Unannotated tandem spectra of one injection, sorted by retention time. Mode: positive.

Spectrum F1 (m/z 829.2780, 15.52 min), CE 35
266.107 14
369.238 31
386.912 30
528.386 20
637.557 7
648.688 41
667.093 23
668.254 100
770.186 43
792.504 28

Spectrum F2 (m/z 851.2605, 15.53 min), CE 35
347.194 5
365.236 3
509.323 22
527.258 33
569.406 2
629.409 5
671.420 26
672.386 3
689.347 100
690.365 6
731.360 4
791.312 35
792.390 7
833.341 9

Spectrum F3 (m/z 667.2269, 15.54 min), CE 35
325.296 9
426.028 8
441.291 9
468.981 9
473.695 7
486.699 35
515.885 10
532.069 12
545.338 9
569.606 11
595.222 6
602.713 16
603.451 6
618.472 8
619.529 8
648.163 11
649.242 45
650.249 100

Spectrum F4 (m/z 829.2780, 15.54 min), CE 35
298.717 17
452.112 36
486.891 49
532.585 23
543.533 29
593.133 60
706.961 100
739.756 69
809.237 9
811.264 40
812.983 27

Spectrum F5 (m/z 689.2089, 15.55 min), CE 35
347.113 27
348.223 10
365.183 34
366.232 7
467.233 5
468.182 2
509.221 66
510.249 26
527.280 100
528.321 38
529.365 2
569.239 7
570.414 3
629.300 51
630.339 16
631.327 2
671.281 9
672.291 3

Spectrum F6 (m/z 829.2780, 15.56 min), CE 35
325.163 100
358.807 10
487.081 58
504.664 23
584.637 89
666.695 18
712.025 28
764.893 18
791.096 46
810.985 66

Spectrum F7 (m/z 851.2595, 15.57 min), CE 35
347.285 4
365.193 4
509.240 21
527.227 32
629.363 7
671.329 27
689.302 100
690.355 11
731.444 3
791.346 46
792.414 5
833.368 11

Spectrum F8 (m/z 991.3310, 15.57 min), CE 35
348.801 9
469.154 58
689.156 100
710.338 22
888.411 7
894.967 21

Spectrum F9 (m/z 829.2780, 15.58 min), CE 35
357.247 18
382.422 24
487.794 10
595.742 13
649.138 5
812.082 11
819.745 100

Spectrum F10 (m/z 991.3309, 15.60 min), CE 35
484.543 78
964.767 100

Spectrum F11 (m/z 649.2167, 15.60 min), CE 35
307.017 36
360.892 9
365.271 4
366.774 5
450.112 5
464.094 22
502.303 36
529.317 100
551.035 44
559.003 29
587.663 5
588.585 6
600.145 35
612.980 12
613.761 25
631.140 7

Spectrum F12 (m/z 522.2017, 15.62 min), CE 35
146.833 3
163.096 3
325.027 78
342.233 3
343.003 3
360.173 4
385.030 3
390.279 3
393.302 4
486.372 29
486.999 100
502.510 3
504.084 14
504.917 48

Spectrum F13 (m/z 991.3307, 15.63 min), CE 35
654.318 78
721.045 37
769.795 60
808.379 31
829.412 52
864.411 100
929.423 51
975.152 76

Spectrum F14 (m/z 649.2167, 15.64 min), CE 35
307.062 41
324.918 47
448.467 42
486.867 28
520.136 12
527.351 31
529.437 100
530.227 51
630.610 32

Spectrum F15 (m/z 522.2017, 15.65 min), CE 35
325.013 49
342.836 8
432.113 6
441.134 2
450.156 3
469.195 3
486.714 100
500.499 3
504.784 69

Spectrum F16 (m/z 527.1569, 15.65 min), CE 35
203.054 2
305.175 4
347.135 62
348.233 18
365.184 100
366.259 28
467.243 41
468.288 13
509.224 21
510.282 8

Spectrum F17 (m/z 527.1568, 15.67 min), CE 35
203.042 2
347.229 56
365.135 100
366.234 4
467.228 41
468.337 3
509.345 15

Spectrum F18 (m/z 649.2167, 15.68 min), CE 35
196.975 18
307.322 7
324.749 74
442.075 52
482.942 40
486.874 71
505.184 7
526.915 19
529.430 93
559.428 26
569.138 4
599.629 6
603.406 16
605.236 14
609.457 100
613.190 29
630.682 46
631.335 18

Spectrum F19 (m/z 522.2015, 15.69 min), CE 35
324.888 36
342.342 5
343.188 5
360.226 3
384.757 2
447.439 2
450.977 3
474.441 6
486.074 17
486.806 100
504.043 14
504.791 40

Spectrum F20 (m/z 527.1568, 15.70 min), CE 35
305.017 4
347.141 48
347.924 3
365.181 100
366.185 6
467.248 37
497.356 2
509.269 18
510.346 3

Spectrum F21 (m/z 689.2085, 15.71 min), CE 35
347.096 27
365.142 28
467.224 10
509.267 58
510.130 3
527.323 100
528.272 3
569.295 4
629.296 39
630.268 6
671.301 9
672.278 2

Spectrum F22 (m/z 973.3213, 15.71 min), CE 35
257.817 12
369.166 4
463.310 3
837.334 13
853.248 100

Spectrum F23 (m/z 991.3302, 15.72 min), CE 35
341.990 13
453.389 14
548.947 30
711.128 34
737.411 90
809.044 21
817.337 30
851.948 18
857.613 71
873.112 40
895.099 26
933.008 23
974.750 100

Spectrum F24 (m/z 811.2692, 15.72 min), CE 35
325.246 68
342.683 42
362.251 37
450.790 15
527.175 24
528.368 15
648.628 6
680.557 19
691.354 100
713.532 60
721.314 23
732.308 70
774.926 21
793.289 75

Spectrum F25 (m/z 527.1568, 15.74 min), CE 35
203.090 3
305.022 4
347.178 48
365.190 100
366.201 3
407.191 2
467.304 31
468.234 3
509.225 20

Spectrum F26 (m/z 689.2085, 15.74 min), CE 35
347.214 23
365.171 39
467.207 8
509.299 66
510.316 10
527.320 100
528.275 6
569.239 5
629.316 58
630.358 7
671.356 14

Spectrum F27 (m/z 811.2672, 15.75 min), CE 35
324.934 51
410.942 6
413.246 25
430.802 14
486.753 18
572.712 14
649.160 10
689.287 14
691.029 100
712.756 17
730.012 4
791.568 8

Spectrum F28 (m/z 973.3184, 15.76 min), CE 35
397.388 15
648.976 10
689.288 14
851.598 11
853.410 100
936.836 20
951.109 9

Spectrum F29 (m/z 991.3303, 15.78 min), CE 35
450.571 44
646.055 37
689.216 100
835.152 24

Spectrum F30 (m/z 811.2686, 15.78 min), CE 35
237.944 5
307.259 14
356.832 10
413.178 10
481.796 16
609.478 4
662.199 7
686.233 10
689.495 16
691.414 100
725.662 33
779.044 17

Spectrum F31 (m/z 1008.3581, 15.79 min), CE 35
344.042 14
497.208 17
630.298 52
698.307 100
852.319 59

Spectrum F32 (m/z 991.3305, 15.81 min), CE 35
355.884 100
770.977 90
819.556 44
956.854 21

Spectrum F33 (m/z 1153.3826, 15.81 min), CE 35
365.858 100
733.848 53
785.698 42
942.397 51
1117.183 87

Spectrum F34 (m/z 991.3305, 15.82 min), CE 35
873.244 100
933.014 46

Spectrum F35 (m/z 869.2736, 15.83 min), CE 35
677.033 22
707.223 76
747.295 58
795.596 69
808.407 23
809.511 33
823.341 100
851.169 13

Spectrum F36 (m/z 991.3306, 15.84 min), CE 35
445.936 19
686.703 30
851.473 36
871.403 50
873.697 100
917.095 50

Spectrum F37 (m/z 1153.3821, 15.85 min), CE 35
421.682 48
705.169 29
749.897 43
1013.511 100

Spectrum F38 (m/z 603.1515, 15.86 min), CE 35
271.022 9
288.693 11
324.951 82
364.913 9
422.756 33
427.035 9
440.913 15
445.246 13
486.542 100
487.187 40
504.703 19
505.312 18
527.309 28
542.140 8
543.351 11
566.794 38
567.501 9
585.074 70

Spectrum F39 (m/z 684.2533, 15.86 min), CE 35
325.170 69
429.168 86
462.423 48
504.290 77
513.216 31
522.412 24
528.348 38
567.540 19
580.893 30
586.079 18
602.471 84
612.557 22
645.889 53
647.798 14
648.862 50
664.850 59
665.916 48
666.772 100

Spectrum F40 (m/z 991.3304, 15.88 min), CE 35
629.130 46
892.986 46
927.649 100
955.331 63
972.357 84

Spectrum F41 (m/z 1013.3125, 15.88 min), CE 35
347.192 3
509.196 12
527.254 13
629.310 5
671.346 26
689.334 38
791.329 5
833.411 25
851.330 100
852.234 4
893.472 6
953.317 44
995.468 5

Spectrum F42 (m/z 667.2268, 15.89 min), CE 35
324.943 16
342.152 5
414.845 15
424.050 15
451.361 4
475.153 4
487.034 53
511.167 4
514.262 6
519.955 7
527.263 24
535.280 7
547.246 13
549.315 10
625.776 10
649.107 20
650.179 100
651.666 24

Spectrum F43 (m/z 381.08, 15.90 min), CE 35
201.147 39
219.011 28
249.170 55
260.951 23
265.832 15
277.998 21
279.147 34
283.209 95
284.341 27
285.291 21
292.188 25
297.323 18
301.099 42
334.887 84
339.888 27
343.065 21
345.096 45
363.038 100

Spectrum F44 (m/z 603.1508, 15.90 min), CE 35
207.089 12
260.932 9
324.963 48
336.344 17
384.945 18
422.777 26
432.181 12
438.241 12
440.799 14
450.762 16
486.742 100
504.918 20
518.018 15
527.314 92
543.157 10
566.954 14
584.926 15
585.848 24

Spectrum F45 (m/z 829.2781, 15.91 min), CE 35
444.807 8
487.015 100
591.079 16
649.071 15
693.299 7
711.052 7
754.530 20
793.017 4

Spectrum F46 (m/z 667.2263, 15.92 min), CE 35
429.517 6
486.092 51
486.898 63
527.127 24
535.097 26
562.397 33
600.847 16
648.988 100
650.340 12

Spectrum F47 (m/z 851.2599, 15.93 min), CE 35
347.130 6
365.263 5
509.229 26
527.306 33
629.491 6
671.249 24
672.299 3
689.346 100
690.271 6
791.287 27
792.389 3
833.473 7

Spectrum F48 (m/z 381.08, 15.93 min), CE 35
200.913 31
218.934 36
243.886 22
249.245 24
261.224 33
290.874 85
293.147 26
309.062 23
320.914 100
335.054 19
339.798 20
341.150 55
342.917 21
343.865 28
345.077 52
362.360 39
363.341 36
376.018 27

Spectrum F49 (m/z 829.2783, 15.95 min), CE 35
384.995 82
429.370 17
451.018 33
486.313 19
487.179 35
591.314 30
617.291 12
618.964 29
648.605 69
649.219 32
689.279 100
694.862 22
775.168 44
790.861 24

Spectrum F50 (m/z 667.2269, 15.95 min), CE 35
325.040 57
330.276 11
360.174 8
486.765 16
505.244 5
527.277 100
535.731 9
538.146 18
542.261 6
547.153 8
568.793 22
576.792 15
589.352 6
591.770 5
619.936 11
631.163 36
648.831 67
650.463 39

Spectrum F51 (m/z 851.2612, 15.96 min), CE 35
347.122 4
365.297 3
467.344 2
509.260 27
527.255 34
629.284 7
671.286 22
689.298 100
690.311 11
731.469 2
791.352 27
792.347 4
833.464 3

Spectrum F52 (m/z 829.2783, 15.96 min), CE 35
312.992 14
451.047 82
488.022 29
592.611 55
667.825 100
674.050 67
689.210 35
690.465 45
731.944 74
770.729 18
780.535 38
791.320 63
810.902 87

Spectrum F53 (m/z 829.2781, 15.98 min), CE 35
324.943 81
340.166 42
410.129 22
486.915 54
504.566 9
527.338 24
528.619 25
577.433 38
625.159 100
649.299 43
664.121 28
667.484 14
689.200 76
696.900 17
711.263 30
723.515 14
757.197 86
811.183 93

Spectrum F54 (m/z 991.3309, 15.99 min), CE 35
747.670 32
883.605 22
918.073 100

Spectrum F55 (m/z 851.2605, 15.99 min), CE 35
347.274 8
365.156 7
509.336 25
527.293 33
528.129 3
629.328 5
671.305 23
672.433 3
689.345 100
690.401 14
731.559 3
791.341 23
792.366 5
833.462 7

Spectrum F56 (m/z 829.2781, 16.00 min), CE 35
289.247 10
388.280 48
486.856 100
487.783 62
592.302 32
683.351 56
690.599 60
705.447 91
710.864 64
757.758 31

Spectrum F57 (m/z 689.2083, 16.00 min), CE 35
347.172 33
348.276 9
365.127 39
366.165 10
467.355 9
509.235 61
510.285 25
527.217 100
528.229 38
529.303 6
629.347 58
630.421 25
631.475 4
671.283 7

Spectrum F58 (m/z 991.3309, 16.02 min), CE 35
322.710 21
406.041 90
577.720 70
621.807 24
690.609 100
712.285 48
782.345 26
786.148 51
812.752 92

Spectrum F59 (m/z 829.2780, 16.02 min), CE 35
325.854 19
487.197 6
487.800 100
504.002 42
592.475 31
622.953 7
657.935 43
812.072 40

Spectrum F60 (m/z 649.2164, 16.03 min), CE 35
224.077 12
241.105 16
307.136 65
365.328 12
457.282 16
473.983 14
486.973 38
511.045 15
526.824 12
529.190 89
551.361 11
594.410 23
601.890 100
603.334 21
612.765 12
627.272 7

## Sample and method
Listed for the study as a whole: food metagenome, blank sample
Instrument: LTQ-FT (Thermo Fisher Scientific)
Sample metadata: food: Pork sausage Vienna; organism: food metagenome
Title: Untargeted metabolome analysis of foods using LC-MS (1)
